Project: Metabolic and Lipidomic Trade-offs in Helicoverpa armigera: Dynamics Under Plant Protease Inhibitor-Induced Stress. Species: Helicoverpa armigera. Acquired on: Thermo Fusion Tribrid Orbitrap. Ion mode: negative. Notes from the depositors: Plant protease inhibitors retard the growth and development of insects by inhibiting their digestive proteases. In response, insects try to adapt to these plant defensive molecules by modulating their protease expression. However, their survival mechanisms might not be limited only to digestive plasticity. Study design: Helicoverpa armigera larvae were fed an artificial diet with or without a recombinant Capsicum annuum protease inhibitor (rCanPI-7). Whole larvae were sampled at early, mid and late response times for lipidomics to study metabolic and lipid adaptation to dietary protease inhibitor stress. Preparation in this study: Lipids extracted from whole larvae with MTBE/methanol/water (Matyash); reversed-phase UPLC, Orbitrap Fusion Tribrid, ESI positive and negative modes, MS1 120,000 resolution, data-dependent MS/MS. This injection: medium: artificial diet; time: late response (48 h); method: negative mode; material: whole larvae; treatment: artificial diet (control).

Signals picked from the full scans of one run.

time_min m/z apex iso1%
3.86 838.2968 6.0e4 35
3.86 653.4277 2.3e4 44
3.86 672.2277 1.9e4 41
3.86 581.3151 1.5e4 33
3.86 397.1686 1.4e4 -
3.86 364.2857 1.1e4 -
3.86 831.3999 9.6e3 -
3.86 854.2710 9.5e3 -
3.89 906.2841 3.9e4 34
3.89 818.2318 3.8e4 31
3.89 489.2775 3.1e4 29
3.89 604.2402 2.8e4 29
3.89 337.1997 2.1e4 -
3.89 812.2149 2.0e4 44
3.89 385.2707 1.5e4 -
3.89 896.2548 1.5e4 -
3.89 880.2018 1.3e4 33
3.89 766.2177 1.3e4 -
3.89 622.3336 1.3e4 -
3.89 833.2834 1.0e4 -
3.89 975.2746 9.4e3 -
3.92 750.2442 6.0e4 31
3.92 401.0864 2.6e4 -
3.92 886.2192 2.3e4 36
3.92 744.2277 2.2e4 33
3.92 740.2154 1.6e4 32
3.92 968.2543 1.4e4 -
3.92 1042.2583 1.3e4 -
3.92 437.0633 1.1e4 -
3.92 948.1894 1.1e4 -
3.95 350.2700 7.9e4 23
3.95 495.2422 6.4e4 28
3.95 329.0469 2.6e4 -
3.95 954.2062 1.2e4 -
3.95 808.2029 1.0e4 -
3.98 363.2153 2.3e4 23
3.98 442.1665 1.7e4 -
3.98 437.3270 1.2e4 -
3.98 525.3349 1.0e4 -
4.01 524.2995 1.6e4 -
